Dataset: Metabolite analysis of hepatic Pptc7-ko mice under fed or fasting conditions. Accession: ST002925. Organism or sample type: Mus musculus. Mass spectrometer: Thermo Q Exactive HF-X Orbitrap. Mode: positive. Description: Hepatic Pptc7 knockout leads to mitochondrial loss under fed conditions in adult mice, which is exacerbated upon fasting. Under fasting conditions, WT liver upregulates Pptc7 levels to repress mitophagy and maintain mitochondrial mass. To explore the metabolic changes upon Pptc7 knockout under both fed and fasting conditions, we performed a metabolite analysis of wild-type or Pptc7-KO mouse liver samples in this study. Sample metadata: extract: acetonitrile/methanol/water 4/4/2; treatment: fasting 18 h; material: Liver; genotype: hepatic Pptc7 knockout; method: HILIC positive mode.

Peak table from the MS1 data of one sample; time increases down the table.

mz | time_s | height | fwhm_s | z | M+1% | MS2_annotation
222.0046 | 451 | 5.2e6 | 13 | 1 | 8 |
370.2945 | 452 | 4.9e6 | 8 | 1 | 23 |
721.5057 | 453 | 1.2e7 | 24 | 1 | 51 |
372.3101 | 453 | 7.6e6 | 9 | 1 | 24 |
146.0186 | 454 | 5.2e6 | 20 | - | - |
149.0183 | 460 | 2.1e7 | 8 | 1 | 4 |
105.0426 | 461 | 5.5e6 | 34 | - | - |
448.3402 | 463 | 1.3e7 | 5 | 1 | 29 | C27H46NO4+
454.3883 | 463 | 4.7e6 | 3 | 1 | 31 | CAR 20:1, C27H51NO4 [M+H]+
158.1537 | 464 | 7.0e6 | 4 | 1 | 10 |
186.9950 | 464 | 5.2e6 | 19 | - | - |
452.3725 | 464 | 4.1e6 | 3 | 1 | 28 | C27H50NO4+
426.3568 | 465 | 1.3e8 | 3 | 1 | 28 | C25H48NO4+
428.3740 | 465 | 1.5e7 | 3 | 1 | 30 |
446.3241 | 466 | 4.7e6 | 5 | 1 | 25 |
424.3412 | 466 | 1.1e8 | 3 | 1 | 27 | C25H46NO4+
176.1278 | 466 | 4.3e7 | 4 | 1 | 8 | C8H18NO3+
414.3569 | 466 | 4.9e6 | 3 | 1 | 27 | CAR 17:0, C24H47NO4 [M+H]+
400.3413 | 468 | 2.2e8 | 3 | 1 | 25 | C23H46NO4+
422.3244 | 468 | 1.2e7 | 3 | 1 | 23 |
398.3258 | 468 | 7.5e7 | 3 | 1 | 25 | C23H44NO4+
813.6826 | 468 | 1.1e7 | 3 | 1 | 53 | C47H94N2O6P+
394.2939 | 468 | 5.0e6 | 5 | 1 | 26 | C23H40NO4+
396.3102 | 469 | 2.2e7 | 3 | 1 | 25 | CAR 16:2, C23H41NO4 [M+H]+
135.0027 | 469 | 1.6e7 | 7 | 1 | 4 |
382.2943 | 469 | 4.8e6 | 3 | 1 | 31 | CAR 15:2, C22H39NO4 [M+H]+
386.3256 | 469 | 6.6e6 | 3 | 1 | 23 | CAR 15:0, C22H43NO4 [M+H]+
370.2945 | 470 | 3.7e7 | 3 | 1 | 22 |
134.1174 | 470 | 4.4e6 | 2 | - | - | C6H16NO2+
372.3101 | 470 | 5.7e7 | 3 | 1 | 25 |
482.3234 | 470 | 4.6e6 | 3 | 1 | 25 |
368.2789 | 471 | 1.1e7 | 3 | 1 | 22 | CAR 14:2, C21H37NO4 [M+H]+
524.3704 | 473 | 2.8e7 | 7 | 1 | 30 | LPC 18:0, C26H54NO7P [M+H]+
703.5739 | 473 | 2.1e7 | 3 | 1 | 44 |
522.3551 | 473 | 1.1e7 | 8 | 1 | 28 |
546.3524 | 473 | 8.4e6 | 4 | 1 | 29 |
725.5557 | 473 | 5.3e6 | 3 | 1 | 44 |
454.2921 | 473 | 8.1e6 | 4 | 1 | 23 | LPE 16:0, C21H44NO7P [M+H]+
118.1227 | 474 | 8.7e6 | 8 | 1 | 7 | C6H16NO+
520.3393 | 474 | 2.3e7 | 11 | 1 | 27 | LPC 18:2, C26H50NO7P [M+H]+
344.2789 | 474 | 1.3e7 | 3 | 1 | 19 |
542.3210 | 474 | 7.7e6 | 5 | 1 | 28 | C26H50NO7P [M+Na]+
342.2632 | 474 | 3.8e6 | 4 | 1 | 23 | CAR 12:1, C19H35NO4 [M+H]+
205.1544 | 475 | 4.0e6 | 4 | 1 | 11 |
496.3390 | 476 | 1.0e8 | 5 | 1 | 27 | LPC 16:0, C24H50NO7P [M+H]+
518.3211 | 476 | 3.1e7 | 5 | 1 | 27 | LPC 16:0, C24H50NO7P [M+Na]+
104.9926 | 476 | 1.0e7 | 10 | 1 | 2 |
146.0186 | 476 | 6.1e6 | 10 | 1 | 5 |
494.3234 | 476 | 3.9e6 | 4 | 1 | 24 |
186.9951 | 477 | 6.5e6 | 9 | 1 | 5 |
568.3390 | 477 | 5.3e6 | 3 | 1 | 35 | LPC 22:6, C30H50NO7P [M+H]+
544.3387 | 477 | 1.0e7 | 4 | 1 | 30 |
316.2477 | 479 | 2.6e7 | 3 | 1 | 20 | CAR 10:0, C17H33NO4 [M+H]+
314.2320 | 480 | 6.1e6 | 3 | 1 | 20 | CAR 10:1, C17H32NO4 [M]+
520.3393 | 480 | 2.9e7 | 3 | 1 | 28 | LPC 18:2, C26H50NO7P [M+H]+
116.1071 | 480 | 3.8e6 | 6 | 1 | 7 | C6H14NO+
442.3520 | 483 | 1.7e7 | 3 | 1 | 28 | CAR 18:1;O, C25H47NO5 [M+H]+
568.3390 | 483 | 7.2e6 | 3 | 1 | 33 | LPC 22:6, C30H50NO7P [M+H]+
144.9819 | 484 | 6.1e6 | 5 | 1 | 4 |
440.3362 | 485 | 1.3e7 | 3 | 1 | 28 | CAR 18:2;O, C25H45NO5 [M+H]+
544.3384 | 485 | 1.3e7 | 5 | 1 | 30 | LPC 20:4, C28H50NO7P [M+H]+
524.3701 | 486 | 1.0e8 | 3 | 1 | 28 | LPC 18:0, C26H54NO7P [M+H]+
663.4526 | 486 | 5.3e6 | 76 | 1 | 46 | Tris(2,4-di-tert-butylphenyl)phosphate, C42H63O4P [M+H]+
416.3362 | 486 | 4.5e7 | 2 | 1 | 25 | CAR 16:0;O, C23H45NO5 [M+H]+
522.3548 | 486 | 3.9e7 | 3 | 1 | 30 | LPC 18:1, C26H52NO7P [M+H]+
414.3206 | 486 | 2.8e7 | 3 | 1 | 22 | CAR 16:1;O, C23H43NO5 [M+H]+
546.3521 | 486 | 9.9e6 | 3 | 1 | 28 | LPC 18:0, C26H54NO7P [M+Na]+
288.2163 | 487 | 3.2e7 | 3 | 1 | 16 |
510.3546 | 487 | 6.8e6 | 3 | 1 | 27 |
520.3391 | 488 | 1.1e8 | 3 | 1 | 30 | LPC 18:2, C26H50NO7P [M+H]+
542.3208 | 488 | 3.3e7 | 2 | 1 | 28 |
412.3048 | 488 | 9.4e6 | 3 | 1 | 24 | CAR 16:2;O, C23H41NO5 [M+H]+
386.2893 | 488 | 7.7e6 | 3 | 1 | 24 |
496.3390 | 489 | 3.9e8 | 3 | 1 | 27 | LPC 16:0, C24H50NO7P [M+H]+
518.3210 | 489 | 1.2e8 | 3 | 1 | 27 | LPC 16:0, C24H50NO7P [M+Na]+
534.2947 | 489 | 9.4e6 | 3 | 1 | 25 |
104.1073 | 489 | 9.1e6 | 14 | 1 | 6 | C5H14NO [M]+
83.0609 | 489 | 6.5e6 | 110 | - | - |
494.3236 | 489 | 9.9e6 | 3 | 1 | 29 |
134.1174 | 490 | 1.6e7 | 7 | 1 | 7 | C6H16NO2+
166.0860 | 492 | 3.8e7 | 9 | 1 | 10 | C9H12NO2+
120.0808 | 492 | 1.5e7 | 8 | 1 | 8 | C8H10N+
210.0497 | 492 | 3.9e6 | 5 | 1 | 10 |
118.1227 | 497 | 1.3e7 | 7 | 1 | 7 | C6H16NO+
129.1022 | 498 | 4.7e6 | 21 | - | - | C6H13N2O+
260.1852 | 500 | 1.3e7 | 3 | 1 | 14 |
132.1019 | 503 | 1.1e8 | 6 | 1 | 7 |
86.0969 | 503 | 2.7e7 | 8 | 1 | 6 |
176.0655 | 503 | 1.1e7 | 6 | 1 | 6 |
88.0761 | 504 | 1.9e7 | 7 | 1 | 5 |
160.0755 | 505 | 8.6e6 | 3 | 1 | 11 |
721.5059 | 511 | 7.4e6 | 16 | 1 | 51 |
205.0969 | 513 | 1.2e7 | 5 | 1 | 12 | C11H13N2O2+
188.0703 | 513 | 7.7e6 | 5 | 1 | 12 |
246.1696 | 513 | 8.2e6 | 5 | 1 | 12 |
780.5501 | 513 | 5.1e6 | 34 | 1 | 45 | C42H80NO8P [M+Na]+
134.1174 | 514 | 8.6e6 | 12 | 1 | 7 | C6H16NO2+
116.1071 | 514 | 6.0e6 | 4 | 1 | 7 | C6H14NO+
101.0713 | 514 | 4.3e6 | 3 | 1 | 5 | C4H9N2O+
116.1071 | 521 | 6.0e6 | 5 | 1 | 6 | C6H14NO+
146.0186 | 522 | 5.6e6 | 66 | 1 | 5 |
268.9979 | 522 | 3.7e6 | 46 | - | - |
104.9926 | 526 | 1.1e7 | 67 | - | - |
105.0426 | 531 | 5.6e6 | 67 | 1 | 5 |
232.1540 | 533 | 2.9e7 | 7 | 1 | 11 | C11H22NO4+
150.0582 | 533 | 1.0e7 | 6 | 1 | 5 | Methionine, C5H11NO2S [M+H]+
186.9951 | 539 | 6.6e6 | 65 | - | - |
262.9811 | 539 | 5.2e6 | 36 | - | - |
222.0046 | 540 | 8.3e6 | 55 | - | - |
143.1178 | 543 | 7.8e6 | 5 | 1 | 8 | C7H15N2O+
144.1018 | 543 | 7.8e6 | 6 | 1 | 8 |
126.0914 | 543 | 5.4e6 | 5 | 1 | 7 | C7H12NO+
222.0546 | 544 | 8.8e6 | 56 | - | - |
181.0282 | 545 | 3.4e7 | 60 | 1 | 7 |
165.0507 | 545 | 1.3e7 | 72 | 1 | 11 |
148.1330 | 545 | 8.4e6 | 8 | 1 | 7 | C7H18NO2+
132.1018 | 550 | 5.3e6 | 4 | 1 | 6 | C6H14NO2+
265.1112 | 550 | 4.0e6 | 5 | 1 | 14 | C12H17N4OS+
176.1391 | 552 | 1.7e7 | 6 | 1 | 8 |
118.0864 | 553 | 4.8e8 | 6 | 1 | 6 |
181.0944 | 553 | 3.9e6 | 6 | 1 | 10 |
140.0680 | 554 | 1.6e8 | 6 | 1 | 6 |
257.1467 | 554 | 3.4e7 | 4 | 1 | 10 | C10H22N2NaO4+
156.0418 | 554 | 1.1e7 | 6 | 1 | 5 |
72.0813 | 554 | 1.0e7 | 6 | 1 | 4 |
221.1856 | 556 | 1.3e7 | 4 | 1 | 10 |
104.1074 | 559 | 9.4e8 | 12 | 1 | 0 | C5H14NO [M]+
105.1106 | 559 | 5.9e7 | 12 | 1 | 2 |
104.1763 | 561 | 5.5e6 | 3 | 1 | 5 |
218.1384 | 564 | 3.0e7 | 5 | 1 | 11 |
182.0809 | 564 | 9.3e6 | 5 | 1 | 10 | Tyrosine, C9H11NO3 [M+H]+
134.1174 | 565 | 9.1e6 | 7 | 1 | 6 | C6H16NO2+
105.0425 | 567 | 4.3e6 | 7 | - | - |
211.0686 | 568 | 5.0e6 | 4 | 1 | 8 |
189.0867 | 568 | 4.9e6 | 5 | 1 | 8 | Aceglutamide, C7H12N2O4 [M+H]+
130.0862 | 569 | 1.2e7 | 5 | 1 | 6 | C6H12NO2+
138.0548 | 577 | 2.6e7 | 5 | 1 | 8 | C7H8NO2+
160.0366 | 577 | 3.9e6 | 5 | 1 | 8 | C7H7NNaO2+
137.0708 | 578 | 7.1e6 | 9 | 1 | 8 | 1-Methylnicotinamide, C7H9N2O [M]+
104.9925 | 580 | 6.6e6 | 18 | - | - |
276.1800 | 580 | 5.2e6 | 7 | 1 | 15 | CAR 6:0;O, C13H25NO5 [M+H]+
198.0870 | 582 | 4.4e6 | 7 | 1 | 9 | N-Acetylhistidine, C8H11N3O3 [M+H]+
105.0425 | 583 | 4.8e6 | 31 | - | - |
141.0656 | 583 | 7.8e6 | 13 | 1 | 7 |
104.0710 | 584 | 5.6e7 | 5 | 1 | 5 |
204.1339 | 584 | 1.6e7 | 7 | 1 | 9 | C8H18N3O3+
116.0708 | 587 | 1.4e8 | 5 | 1 | 0 |
70.0657 | 587 | 1.0e7 | 5 | 1 | 5 |
117.0740 | 587 | 8.3e6 | 5 | 1 | 2 |
183.0431 | 587 | 1.6e7 | 5 | 1 | 5 |
205.0250 | 587 | 3.7e6 | 5 | - | - |
245.1604 | 592 | 1.3e7 | 6 | 1 | 11 | C10H21N4O3+
83.0609 | 592 | 5.9e6 | 54 | - | - |
262.1645 | 593 | 4.8e7 | 6 | 1 | 14 | CAR 5:0;O, C12H23NO5 [M+H]+
168.0435 | 594 | 7.2e6 | 4 | 1 | 3 |
167.0734 | 594 | 6.6e6 | 8 | 1 | 6 |
359.1030 | 598 | 4.1e6 | 4 | 1 | 11 |
786.1633 | 599 | 6.8e6 | 4 | 1 | 33 |
146.0810 | 599 | 8.6e6 | 5 | 1 | 7 |
189.1231 | 599 | 5.4e6 | 4 | 1 | 8 |
106.0865 | 600 | 2.5e7 | 8 | 1 | 5 | C4H12NO2+
88.0761 | 600 | 4.1e6 | 13 | 1 | 5 |
120.1020 | 603 | 9.1e6 | 5 | 1 | 5 | C5H14NO2+
148.0036 | 605 | 1.1e7 | 8 | 1 | 2 |
523.0473 | 605 | 4.6e6 | 8 | 1 | 11 |
773.0759 | 605 | 4.3e6 | 7 | 1 | 18 |
108.0116 | 605 | 4.1e6 | 2 | - | - |
398.0325 | 605 | 3.8e6 | 8 | 1 | 9 |
167.0482 | 607 | 1.1e8 | 6 | - | - |
169.9855 | 607 | 1.6e7 | 4 | - | - |
127.0212 | 607 | 7.4e6 | 6 | - | - |
185.9595 | 607 | 3.8e6 | 4 | - | - |
211.0120 | 607 | 3.7e6 | 4 | - | - |
316.9818 | 607 | 3.7e6 | 2 | - | - |
126.0220 | 608 | 8.6e8 | 6 | 1 | 0 | C2H8NO3S+
143.0483 | 608 | 2.4e7 | 6 | 1 | 3 |
108.0116 | 608 | 6.2e6 | 5 | - | - |
251.0361 | 608 | 1.2e8 | 6 | 1 | 4 |
501.0650 | 608 | 4.4e7 | 5 | 1 | 14 |
127.0252 | 608 | 2.1e7 | 6 | - | - |
169.0439 | 608 | 5.0e6 | 6 | 1 | 6 |
626.0795 | 609 | 3.5e7 | 5 | 1 | 16 |
751.0939 | 609 | 1.4e7 | 5 | 1 | 23 |
376.0504 | 609 | 1.2e7 | 5 | 1 | 7 |
876.1082 | 609 | 1.1e7 | 5 | 1 | 28 |
168.0514 | 609 | 4.9e6 | 6 | - | - |
204.1229 | 611 | 1.2e9 | 8 | 1 | 10 | C9H18NO4+
288.0742 | 612 | 5.1e7 | 5 | 1 | 9 |
85.0288 | 612 | 1.4e7 | 9 | 1 | 5 |
226.1047 | 612 | 3.8e6 | 4 | 1 | 12 |
574.0938 | 612 | 8.2e6 | 4 | 1 | 21 |
270.0636 | 613 | 5.1e6 | 5 | - | - |
310.0561 | 613 | 4.3e6 | 4 | - | - |
385.1282 | 614 | 3.6e7 | 4 | 1 | 14 | S-adenosylhomocysteine, C14H20N6O5S [M+H]+
104.1073 | 614 | 3.0e7 | 26 | 1 | 6 | C5H14NO [M]+
248.1489 | 615 | 1.9e8 | 7 | 1 | 12 | CAR 4:0;O, C11H21NO5 [M+H]+
120.1020 | 615 | 1.0e7 | 10 | 1 | 5 | C5H14NO2+
181.0281 | 617 | 5.6e6 | 29 | - | - |
196.0966 | 617 | 4.7e6 | 5 | 1 | 11 | C10H14NO3+
169.9855 | 618 | 1.3e7 | 6 | - | - |
132.0654 | 618 | 5.2e7 | 5 | 1 | 0 |
344.2061 | 618 | 3.8e7 | 4 | 1 | 18 | CAR 10:2;O2, C17H29NO6 [M+H]+
350.1009 | 618 | 3.7e6 | 5 | 1 | 12 |
666.1311 | 619 | 1.9e7 | 4 | 1 | 25 |
130.0862 | 619 | 1.1e7 | 4 | 1 | 6 | C6H12NO2+
175.1075 | 619 | 9.1e6 | 3 | 1 | 8 |
188.1278 | 619 | 5.9e6 | 5 | 1 | 10 | C9H18NO3+
129.0658 | 619 | 6.6e7 | 3 | 1 | 5 | C5H9N2O2+
143.0813 | 619 | 9.7e6 | 4 | 1 | 7 |
136.0616 | 619 | 6.8e6 | 6 | 1 | 6 |
388.2322 | 619 | 3.6e6 | 5 | 1 | 21 | C19H34NO7+
120.0656 | 620 | 2.5e7 | 4 | 1 | 4 |
204.0980 | 620 | 4.7e6 | 4 | 1 | 10 |
106.0865 | 621 | 5.2e6 | 14 | - | - | C4H12NO2+
342.1905 | 621 | 8.3e6 | 8 | 1 | 18 | CAR 10:3;O2, C17H27NO6 [M+H]+
104.0709 | 622 | 5.1e7 | 5 | 1 | 5 |
133.0606 | 623 | 4.6e6 | 4 | 1 | 4 | C4H9N2O3+
185.9595 | 623 | 4.4e6 | 2 | - | - |
123.0553 | 623 | 3.7e6 | 8 | 1 | 8 | C6H7N2O+
90.0554 | 623 | 6.1e7 | 5 | 1 | 4 |
105.0426 | 623 | 3.8e6 | 2 | 1 | 5 |
190.1183 | 624 | 4.0e6 | 4 | 1 | 6 |
270.0636 | 627 | 8.1e6 | 6 | 1 | 8 |
288.0741 | 627 | 7.5e6 | 7 | 1 | 9 | C8H18NO8S+
169.9855 | 628 | 1.6e7 | 2 | - | - |
263.1456 | 628 | 2.9e7 | 4 | 1 | 8 |
154.0584 | 628 | 2.0e7 | 4 | 1 | 5 |
136.0479 | 628 | 5.3e6 | 5 | 1 | 5 |
185.9594 | 628 | 3.7e6 | 2 | - | - |
132.0767 | 629 | 1.0e9 | 7 | 1 | 5 |
133.0736 | 629 | 1.2e7 | 7 | 1 | 4 |
362.2165 | 632 | 2.8e7 | 5 | 1 | 17 | C17H32NO7+
114.0663 | 633 | 1.3e7 | 31 | 1 | 4 | C4H8N3O+
212.0525 | 634 | 1.8e7 | 4 | 1 | 8 |
129.0658 | 634 | 9.4e6 | 4 | 1 | 5 | C5H9N2O2+
330.1904 | 634 | 5.0e6 | 8 | - | - | C16H28NO6+
252.0772 | 635 | 3.3e7 | 4 | 1 | 9 |
288.1007 | 635 | 1.0e7 | 5 | 1 | 10 | C11H18N3O4S+
481.1655 | 635 | 5.3e6 | 4 | 1 | 21 |
245.1062 | 636 | 6.4e6 | 5 | 1 | 9 | C9H17N4O2S+
268.0511 | 636 | 4.4e6 | 4 | 1 | 9 |
230.0955 | 636 | 2.0e8 | 5 | 1 | 9 | C9H16N3O2S+
457.1678 | 636 | 4.6e7 | 3 | 1 | 22 |
186.1056 | 636 | 2.4e7 | 5 | 1 | 8 |
459.1833 | 636 | 1.7e7 | 4 | 1 | 19 |
360.2009 | 636 | 8.3e6 | 5 | 1 | 20 |
152.0486 | 636 | 8.1e6 | 5 | 1 | 4 |
127.0324 | 636 | 4.3e6 | 5 | 1 | 5 |
244.0746 | 637 | 8.0e6 | 5 | 1 | 5 |
198.1233 | 637 | 7.0e6 | 4 | 1 | 10 |
261.1011 | 637 | 5.2e6 | 5 | 1 | 9 |
229.0876 | 637 | 4.2e6 | 3 | 2 | 18 |
272.1234 | 637 | 3.8e6 | 5 | - | - |
160.0966 | 637 | 4.1e7 | 7 | 1 | 8 |
337.0991 | 637 | 2.6e7 | 3 | 1 | 11 |
560.0781 | 637 | 1.7e7 | 4 | 1 | 18 | C15H24N5O14P2+
312.1159 | 637 | 1.3e7 | 4 | 1 | 11 |
110.0272 | 638 | 1.1e8 | 4 | 1 | 0 |
118.0612 | 638 | 2.1e7 | 4 | 1 | 4 | C3H8N3O2+
269.1160 | 638 | 9.9e6 | 4 | 1 | 8 |
166.0860 | 638 | 8.6e6 | 6 | 1 | 11 |
290.1341 | 638 | 1.3e8 | 4 | 1 | 12 |
176.1027 | 639 | 1.1e7 | 5 | 1 | 6 |
362.2165 | 639 | 6.7e6 | 6 | - | - |
608.0880 | 640 | 1.7e7 | 4 | 1 | 19 |
204.0864 | 640 | 1.0e7 | 4 | 1 | 10 |
138.0548 | 640 | 6.3e6 | 4 | 1 | 8 | C7H8NO2+
169.9855 | 640 | 5.9e6 | 3 | - | - |
186.0758 | 640 | 5.6e6 | 5 | 1 | 8 |
217.1292 | 641 | 8.9e6 | 5 | - | - |
915.1711 | 641 | 4.7e6 | 3 | 1 | 38 |
308.0906 | 642 | 3.0e8 | 6 | 1 | 11 |
179.0482 | 642 | 5.7e6 | 5 | 1 | 6 |
615.1740 | 643 | 4.3e6 | 4 | 1 | 24 |
130.0499 | 644 | 2.2e8 | 5 | 1 | 6 |
84.0449 | 644 | 4.5e7 | 5 | 1 | 5 |
147.0763 | 644 | 4.8e8 | 6 | 1 | 6 | C5H10N2O3 [M+H]+
171.0761 | 644 | 2.7e7 | 6 | 1 | 8 | C7H11N2O3+
330.0723 | 644 | 1.7e7 | 6 | 1 | 11 |
768.1212 | 644 | 8.7e6 | 3 | 1 | 29 | Coenzyme a, C21H36N7O16P3S [M+H]+
101.0712 | 644 | 6.0e6 | 6 | 1 | 5 | C4H9N2O+
218.1383 | 645 | 1.7e7 | 7 | 1 | 11 | C10H20NO4+
129.0658 | 647 | 7.9e7 | 4 | 1 | 6 | C5H9N2O2+
176.1278 | 647 | 2.1e7 | 6 | 1 | 9 | C8H18NO3+
83.0608 | 647 | 9.7e6 | 6 | 1 | 5 |
132.0766 | 647 | 1.1e8 | 4 | 1 | 4 | C4H10N3O2+
146.0922 | 649 | 7.5e7 | 4 | 1 | 6 | 4-guanidinobutanoic acid, C5H11N3O2 [M+H]+
318.1905 | 650 | 3.4e8 | 6 | 1 | 17 |
362.2165 | 650 | 9.9e6 | 6 | 1 | 20 |
316.1750 | 650 | 1.0e8 | 10 | 1 | 16 | CAR 8:2;O2, C15H25NO6 [M+H]+
360.2008 | 650 | 2.6e7 | 8 | 1 | 17 |
314.1591 | 650 | 1.3e7 | 11 | 1 | 16 | C15H24NO6+
319.1493 | 650 | 4.8e6 | 3 | 1 | 15 |
348.2009 | 650 | 4.0e6 | 6 | 1 | 15 |
133.0606 | 651 | 1.1e7 | 6 | 1 | 4 |
405.0087 | 651 | 2.8e7 | 5 | 1 | 10 | Uridine 5'-diphosphate, C9H14N2O12P2 [M+H]+
104.0709 | 651 | 2.0e7 | 4 | 1 | 5 |
584.0878 | 651 | 1.0e7 | 4 | 1 | 17 |
589.0433 | 651 | 4.2e6 | 4 | 1 | 18 |
714.1142 | 652 | 7.4e6 | 4 | 1 | 23 |
422.0351 | 652 | 5.1e6 | 5 | 1 | 11 |
358.1852 | 652 | 4.2e6 | 6 | 1 | 17 |
76.0398 | 653 | 1.4e7 | 5 | 1 | 3 |
148.0603 | 653 | 2.9e8 | 5 | 1 | 6 | C5H9NO4 [M+H]+
84.0449 | 653 | 3.1e7 | 5 | 1 | 4 |
102.0552 | 653 | 1.1e7 | 5 | 1 | 4 |
106.0501 | 654 | 7.3e6 | 5 | 1 | 3 |
117.0660 | 654 | 4.3e6 | 7 | 1 | 4 | C4H9N2O2+
134.0447 | 655 | 1.1e7 | 4 | 1 | 4 |
198.1234 | 655 | 8.5e6 | 5 | 1 | 10 |
664.1156 | 655 | 6.5e7 | 4 | 1 | 26 |
170.0921 | 655 | 3.1e7 | 12 | 1 | 7 |
212.0948 | 655 | 4.0e6 | 7 | 1 | 10 |
302.1593 | 656 | 7.8e6 | 5 | 1 | 14 | CAR 7:2;O2, C14H23NO6 [M+H]+
123.0553 | 657 | 1.0e7 | 10 | 1 | 7 |
441.1544 | 657 | 5.4e6 | 5 | 1 | 20 |
234.1332 | 658 | 3.7e6 | 6 | 1 | 11 | C10H20NO5+
348.0699 | 659 | 4.5e8 | 5 | 1 | 11 |
695.1325 | 659 | 2.5e7 | 4 | 1 | 26 |
667.0821 | 659 | 5.0e6 | 5 | 1 | 19 |
353.1116 | 660 | 1.9e7 | 3 | 1 | 10 |
426.0469 | 660 | 1.8e7 | 6 | 1 | 16 |
370.0516 | 660 | 7.0e6 | 6 | 1 | 13 | adenosine 5'-monophosphate, C10H14N5O7P [M+Na]+
247.0934 | 660 | 4.3e6 | 7 | - | - |
243.1448 | 661 | 4.0e6 | 4 | 1 | 11 |
333.1399 | 661 | 5.6e7 | 5 | 1 | 12 | C12H21N4O7+
248.0948 | 661 | 5.9e6 | 4 | 1 | 11 |
156.0766 | 662 | 4.7e7 | 3 | 1 | 6 | C6H9N3O2 [M+H]+
175.0711 | 662 | 4.3e7 | 7 | 1 | 7 |
136.0616 | 662 | 2.7e7 | 7 | 1 | 6 |
110.0715 | 662 | 6.7e6 | 5 | - | - |
88.0761 | 662 | 4.2e6 | 6 | 1 | 5 |
176.0663 | 662 | 8.6e6 | 3 | 1 | 5 |
324.0585 | 664 | 3.8e6 | 3 | 1 | 10 |
302.1593 | 665 | 8.1e6 | 6 | 1 | 13 | CAR 7:2;O2, C14H23NO6 [M+H]+
176.1027 | 667 | 5.4e7 | 5 | 1 | 6 | Citrulline, C6H13N3O3 [M+H]+
159.0763 | 667 | 2.7e7 | 5 | 1 | 6 | C6H11N2O3+
116.0707 | 667 | 2.2e7 | 6 | 1 | 6 | C5H10NO2+
98.0604 | 667 | 1.8e7 | 6 | 1 | 7 |
162.0759 | 667 | 5.1e8 | 6 | 1 | 7 |
144.0654 | 667 | 8.4e7 | 6 | 1 | 7 | C6H10NO3+
90.0554 | 667 | 3.2e7 | 5 | 1 | 3 |
198.0846 | 667 | 6.6e6 | 3 | - | - | Citrulline, C6H13N3O3 [M+Na]+
185.0918 | 667 | 4.3e6 | 6 | 1 | 8 |
334.1854 | 668 | 4.7e8 | 5 | 1 | 17 | C15H28NO7+
304.1749 | 668 | 2.1e8 | 6 | 1 | 16 | CAR 7:1;O2, C14H25NO6 [M+H]+
378.2115 | 669 | 2.1e7 | 5 | 1 | 18 |
348.2009 | 669 | 4.6e6 | 5 | 1 | 18 |
205.0816 | 669 | 4.0e6 | 4 | 1 | 9 |
325.0425 | 670 | 2.1e7 | 4 | 1 | 10 |
649.0781 | 670 | 6.6e6 | 3 | 1 | 22 | C18H27N4O18P2+
118.0864 | 671 | 2.3e8 | 4 | 1 | 6 |
100.0760 | 671 | 3.2e7 | 4 | 1 | 5 |
233.1492 | 671 | 1.0e7 | 4 | 1 | 11 | C10H21N2O4+
87.0445 | 671 | 8.5e6 | 4 | 1 | 4 |
405.0088 | 673 | 1.2e7 | 3 | 1 | 10 | Uridine 5'-diphosphate, C9H14N2O12P2 [M+H]+
598.0673 | 673 | 5.8e6 | 3 | 1 | 20 | C15H26N3O18P2+
428.0362 | 676 | 4.6e7 | 4 | 1 | 11 |
184.0942 | 676 | 5.4e6 | 5 | 1 | 8 |
450.0180 | 676 | 4.7e6 | 4 | 1 | 9 | Adenosine 5'-diphosphate, C10H15N5O10P2 [M+Na]+
83.0609 | 676 | 4.4e6 | 4 | - | - |
162.1124 | 677 | 1.6e9 | 9 | 1 | 8 | C7H16NO3+
163.1093 | 677 | 6.4e6 | 11 | - | - |
349.0537 | 678 | 1.4e7 | 3 | 1 | 11 |
137.0457 | 678 | 6.4e6 | 4 | 1 | 9 |
173.0207 | 679 | 1.4e7 | 4 | 1 | 3 | C3H10O6P+
140.0105 | 679 | 4.0e6 | 4 | - | - |
248.1125 | 681 | 9.8e6 | 3 | 1 | 11 | Malonylcarnitine, C10H17NO6 [M+H]+
104.0709 | 681 | 1.7e7 | 4 | 1 | 4 | C4H10NO2+
132.1019 | 681 | 1.2e7 | 7 | 1 | 7 | C6H14NO2+
332.1698 | 681 | 1.1e7 | 4 | 1 | 16 |
86.0605 | 681 | 4.5e6 | 3 | - | - |
203.1388 | 681 | 3.6e6 | 4 | 1 | 9 |
87.0445 | 681 | 3.6e6 | 4 | - | - |
216.0629 | 682 | 2.0e7 | 4 | 1 | 6 |
170.0921 | 682 | 7.4e6 | 4 | 1 | 8 | 3-methylhistidine, C7H11N3O2 [M+H]+
320.1698 | 682 | 5.0e6 | 4 | 1 | 17 |
114.0664 | 682 | 3.7e6 | 8 | 1 | 5 |
334.1854 | 682 | 4.3e7 | 6 | 1 | 16 | C15H28NO7+
204.1228 | 682 | 5.0e6 | 33 | 1 | 10 | C9H18NO4+
290.1595 | 686 | 9.0e8 | 7 | 1 | 14 | CAR 6:1;O2, C13H23NO6 [M+H]+
222.0791 | 687 | 5.6e6 | 6 | 1 | 10 | C8H16NO4S+
447.0670 | 690 | 9.7e6 | 4 | 1 | 12 |
324.0585 | 690 | 6.8e6 | 4 | 1 | 9 |
156.0766 | 690 | 2.8e7 | 8 | 1 | 7 | C6H9N3O2 [M+H]+
136.0616 | 690 | 6.1e6 | 9 | 1 | 6 |
170.0921 | 690 | 5.9e6 | 9 | 1 | 9 | 3-methylhistidine, C7H11N3O2 [M+H]+
306.1542 | 690 | 4.5e6 | 4 | 1 | 12 |
110.0715 | 690 | 3.9e6 | 8 | 1 | 8 | C5H8N3+
83.0609 | 692 | 5.6e6 | 305 | 1 | 5 |
276.1438 | 695 | 3.4e8 | 4 | 1 | 13 |
350.1802 | 695 | 1.3e8 | 4 | 1 | 17 |
262.1280 | 695 | 3.6e7 | 4 | 1 | 12 | CAR 4:1;O2, C11H19NO6 [M+H]+
212.0427 | 696 | 3.1e7 | 4 | 1 | 4 | Phosphocreatine, C4H10N3O5P [M+H]+
118.0864 | 696 | 1.2e7 | 4 | 1 | 7 | C5H12NO2+
320.1698 | 696 | 1.0e7 | 5 | 1 | 16 |
114.0663 | 696 | 1.0e7 | 6 | - | - | C4H8N3O+
132.0767 | 696 | 5.7e6 | 17 | 1 | 5 |
324.0584 | 696 | 3.9e6 | 4 | 1 | 10 |
364.0645 | 696 | 6.2e7 | 4 | 1 | 11 |
